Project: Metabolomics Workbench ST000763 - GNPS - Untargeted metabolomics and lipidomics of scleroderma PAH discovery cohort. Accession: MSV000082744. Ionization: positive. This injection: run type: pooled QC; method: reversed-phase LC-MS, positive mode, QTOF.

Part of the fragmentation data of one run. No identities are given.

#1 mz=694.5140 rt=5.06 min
74.0987=1 236.2362=1 253.2488=2 280.2608=2 327.2867=1 407.2511=1 448.7734=1 474.4633=6
492.4752=9 579.5314=37 610.3848=1 654.4164=4 664.9750=7 665.0184=2 669.4406=2 692.2948=1
694.5143=100

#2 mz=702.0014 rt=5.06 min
104.1067=1 184.0740=3 223.0575=2 236.2344=2 281.0435=2 341.0103=1 355.0554=3 355.0810=1
360.9884=4 371.1044=5 420.0513=2 429.0768=1 429.0941=1 445.1204=3 447.2603=1 456.2685=6
474.4607=10 492.4575=3 492.4822=3 518.2764=1 651.3935=1 663.4715=1 672.4543=4 672.4779=1
699.7793=1 702.0032=100

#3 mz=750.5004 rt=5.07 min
104.1074=1 126.0923=1 146.9833=1 184.0747=3 503.3067=1 545.4322=1 545.4520=1 545.4708=2
567.4349=13 609.5170=2 638.4792=1 675.5468=3 676.5779=1 691.4340=17 697.5278=2 748.0770=2
750.4995=100

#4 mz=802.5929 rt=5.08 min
184.0728=23 784.5829=100 802.5905=94

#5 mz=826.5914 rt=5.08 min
184.0734=20 436.3540=2 549.4871=40 643.4967=3 697.5366=3 766.4896=2 767.4847=3 808.5799=87
809.5163=7 826.5876=100

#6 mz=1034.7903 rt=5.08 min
413.2697=5 514.4651=8 638.4572=24 643.2805=3 644.2859=4 697.5249=100 698.4992=4 698.5284=2
1034.7865=58

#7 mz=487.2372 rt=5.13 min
88.1133=2 129.0119=2 147.0224=8 147.1185=5 165.0278=3 210.9923=4 215.0826=2 229.0035=5
305.0378=4 361.0959=10 417.1595=100 425.0458=3 487.2343=51

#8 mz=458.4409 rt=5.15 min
98.0973=6 156.1388=23 174.1488=92 325.3106=100 440.4105=7 441.3930=4

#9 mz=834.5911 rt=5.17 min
184.0733=3 236.2371=9 264.2684=4 474.4670=5 476.4788=1 492.4754=47 510.4874=7 651.5112=2
654.5308=2 723.5399=3 775.4987=4 776.5256=1 816.5786=57 834.5883=100

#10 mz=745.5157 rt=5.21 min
184.0748=3 219.1752=11 220.1771=5 633.3447=3 642.4222=11 687.5420=2 689.4006=6 701.5568=3
713.4866=100 745.5203=26

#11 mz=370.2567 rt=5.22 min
83.0508=2 88.1118=1 104.1042=1 118.9176=5 135.9269=1 162.9415=9 162.9496=27 184.0712=5
184.0805=3 222.0188=2 262.2587=13 361.2518=38 370.2573=100

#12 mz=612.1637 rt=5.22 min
207.0314=16 223.0625=28 267.0024=9 281.0504=100 297.0816=45 299.0585=9 355.0695=83 371.0999=7
373.0762=5 373.0934=2 595.1302=29 612.1666=69

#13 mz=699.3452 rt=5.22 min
119.0825=14 601.5324=8 682.3796=100

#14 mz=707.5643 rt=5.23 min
184.0755=1 185.0728=1 494.4947=2 500.4805=2 518.5010=1 524.5023=13 524.5353=1 648.4933=22
707.5651=100

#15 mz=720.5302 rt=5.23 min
100.1125=1 184.0733=5 185.0766=1 280.2650=2 330.1697=1 346.0164=1 391.2807=1 398.1792=1
461.7880=2 500.4780=6 518.4891=6 621.3177=2 621.3509=4 654.4223=1 680.4214=1 680.4388=1
681.4376=1 690.9945=6 691.4904=1 720.5272=100

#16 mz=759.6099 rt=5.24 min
184.0732=25 701.5580=100 759.6029=22

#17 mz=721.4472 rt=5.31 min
59.0630=1 100.1139=1 101.0749=3 101.1075=16 119.0870=1 184.0751=1 616.1794=1 617.1723=1
618.4351=4 621.3162=2 621.3481=7 622.3480=40 653.4246=1 653.4530=2 719.1469=1 721.4523=100

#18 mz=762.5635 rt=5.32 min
184.0730=19 413.2571=4 541.4668=6 618.4546=2 664.4604=3 704.5219=100 723.5416=15 724.5278=3
724.5506=4 732.5278=2 741.4448=4 744.4948=2 744.5179=2 762.5655=47

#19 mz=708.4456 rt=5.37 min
88.1132=100 184.0719=13 488.4894=6 506.4949=15 567.4508=9 621.3501=18 649.4707=5 678.9952=5
691.3472=8

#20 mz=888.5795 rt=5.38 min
59.0638=1 184.0733=2 219.1725=1 441.2928=3 574.2628=1 605.3975=1 605.4231=2 628.5360=4
711.5438=2 712.5385=1 741.4749=4 744.4664=3 803.5347=18 804.5553=1 805.5658=4 812.6212=1
820.5383=1 828.4723=2 828.5162=2 829.4977=1 829.5464=1 830.5333=4 830.5578=9 830.6119=2
843.4070=1 871.5706=1 871.5854=2 888.5738=100

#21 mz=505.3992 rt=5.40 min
59.0639=59 117.0347=4 392.2406=2 422.2142=5 470.3723=41 503.8110=3 505.4017=100

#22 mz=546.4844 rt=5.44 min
83.0919=4 83.0974=2 100.1131=62 156.1181=3 184.0722=4 247.2115=4 487.2791=5 528.3461=6
529.3751=14 546.4777=100

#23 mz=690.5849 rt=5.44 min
125.0005=3 184.0735=100 185.0764=20 672.5491=4

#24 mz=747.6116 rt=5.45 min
184.0739=51 575.4913=3 688.4989=2 689.5559=100 729.5825=4 741.5466=3

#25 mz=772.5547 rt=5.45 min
184.0731=12 496.3515=1 600.4941=1 653.4468=1 653.4711=1 711.5425=2 712.5424=12 737.5001=1
737.5323=1 754.5486=3 770.0773=1 772.5449=100

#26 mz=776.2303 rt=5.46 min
147.0651=2 207.0327=4 221.0849=2 223.0638=12 266.9999=12 281.0516=32 297.0828=11 341.0190=28
355.0705=65 371.1016=72 389.1113=5 415.0373=6 429.0885=40 445.1199=41 503.1074=27 519.1365=10
593.4518=4 717.4443=4 725.1642=2 741.1928=29 776.2290=100

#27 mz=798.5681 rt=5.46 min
125.0010=1 149.0251=3 167.0323=1 184.0739=14 219.1691=1 261.1389=1 279.1541=1 391.2828=11
526.3463=1 615.4470=1 615.4783=2 713.5539=1 739.4564=2 739.4951=1 754.5063=1 754.5422=1
777.5331=1 780.5770=2 798.5591=100

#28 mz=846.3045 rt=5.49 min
86.0965=1 88.0774=2 88.1135=40 179.1081=4 184.0749=6 219.1665=3 219.1863=3 220.1748=3
414.2705=2 425.2639=2 470.2346=3 502.3230=1 527.2911=2 591.2425=2 618.2477=2 663.5121=14
673.0635=4 693.4445=3 730.5253=26 731.5524=7 752.5124=9 752.5323=5 753.5300=2 787.4703=4
787.4973=1 788.5888=4 815.4907=1 846.3126=100

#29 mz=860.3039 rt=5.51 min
100.1126=13 184.0775=5 369.1742=3 413.2627=16 414.2599=12 469.3322=3 470.3319=9 500.4783=5
518.4764=7 518.4971=12 624.5004=15 624.5367=4 675.0643=7 675.2943=5 687.0609=3 730.5392=3
731.3411=11 752.5165=15 754.5298=8 787.4040=15 801.5068=6 802.5234=10 802.5889=14 816.5399=4
842.5714=6 842.6030=6 843.4606=100 860.3072=65

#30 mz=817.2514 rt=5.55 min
59.0629=2 184.0735=11 219.1755=3 730.5374=100 800.5234=3 817.2605=32

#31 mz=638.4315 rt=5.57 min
88.1139=30 223.0516=1 271.2071=1 279.1142=1 335.1761=2 453.1231=2 509.1849=8 565.2477=7
621.3084=41 636.3823=1 638.4319=100

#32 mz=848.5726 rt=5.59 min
184.0722=2 219.1772=1 362.1737=1 553.3500=1 665.5036=11 761.5742=3 771.5002=1 771.5237=2
789.4486=1 789.4978=13 790.5060=2 790.5418=2 802.5095=1 806.5168=1 830.5912=1 845.8716=3
848.5718=100

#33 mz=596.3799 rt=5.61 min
327.0743=9 383.1378=10 383.1592=2 439.2027=42 495.2664=37 551.3275=66 596.3831=100

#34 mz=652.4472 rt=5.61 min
101.1028=2 101.1093=4 102.1276=25 225.0709=2 485.3510=5 551.3348=4 617.5193=13 635.3634=31
652.4413=100

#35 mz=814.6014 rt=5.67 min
184.0738=14 631.4698=5 755.4613=6 756.5521=100 814.6033=16

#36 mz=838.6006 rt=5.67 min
184.0730=12 780.5528=100 838.6047=29

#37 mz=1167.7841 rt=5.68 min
542.4825=11 666.4722=18 703.5643=18 720.4496=11 725.5523=100 726.5624=51 726.5960=8 727.5645=18
739.5563=13 756.5449=39 756.5718=14 757.5256=11 775.5376=22 776.0176=24 776.0613=10 778.5129=25
778.5336=82 779.5353=28 779.5750=7 780.5474=7 802.5292=47 803.5531=17 826.5419=13 829.5659=12
830.5444=11 852.5318=25 853.5432=19 854.5538=14

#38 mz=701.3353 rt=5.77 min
184.0734=100 521.5103=5 683.5408=22

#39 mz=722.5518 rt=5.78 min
184.0730=2 264.2723=1 280.2668=2 346.0081=1 462.7976=2 502.4993=6 520.5080=6 631.0139=1
656.4387=1 682.4465=3 693.0063=5 693.5150=1 720.2296=1 722.5438=100

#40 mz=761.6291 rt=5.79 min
184.0733=25 703.5715=100 761.6193=22

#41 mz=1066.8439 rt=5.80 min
184.0733=23 185.0779=6 542.4859=6 543.4937=8 666.4906=24 667.4943=12 686.5515=2 703.5746=100
704.5742=77 705.5749=26 725.5530=50 726.5587=63 727.5543=12 782.5702=8 783.5912=3 1066.8466=65

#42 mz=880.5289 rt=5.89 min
603.5331=100 820.5127=2 863.5608=13

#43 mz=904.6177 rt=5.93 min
341.3056=7 627.5324=100 887.5623=16

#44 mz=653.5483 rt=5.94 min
95.0891=1 117.0678=1 119.0875=4 261.2188=1 262.2303=1 318.2507=1 335.2537=1 336.2726=1
337.2763=1 339.2910=2 340.2870=5 600.5026=18 618.5186=23 653.5509=100

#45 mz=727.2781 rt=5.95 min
184.0708=7 542.4801=12 543.4963=5 544.5040=63 586.4809=11 586.5027=11 668.4576=9 668.4946=100
668.5326=4

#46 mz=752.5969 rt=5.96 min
184.0729=6 568.5046=12 569.5084=63 692.4968=12 693.5012=100 750.1746=3

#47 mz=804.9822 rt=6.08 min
146.9817=6 184.0742=42 185.0757=5 599.5029=9 621.4841=100 622.4862=10 717.5893=54 745.4759=84
746.4797=9 780.5554=11 781.5562=10 782.5654=18 783.5319=3 783.5664=20 784.5811=11 785.5831=11
801.9834=4

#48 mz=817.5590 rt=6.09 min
184.0737=26 185.0774=3 628.5379=5 634.4851=2 645.4824=3 717.5864=3 758.4813=3 758.5683=7
759.5707=100 769.4722=3 805.5598=3 806.5662=14 807.5638=2

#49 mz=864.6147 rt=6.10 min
184.0733=11 522.5248=4 540.5361=9 806.5655=100 846.6359=4 864.6272=36

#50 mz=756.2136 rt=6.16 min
125.0001=2 184.0740=100 185.0773=8

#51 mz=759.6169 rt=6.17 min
86.0982=5 125.0003=11 166.0629=2 184.0724=100 184.8564=3 184.9609=6 185.0749=41 496.3390=3
497.3427=4 576.5065=2 757.1486=15
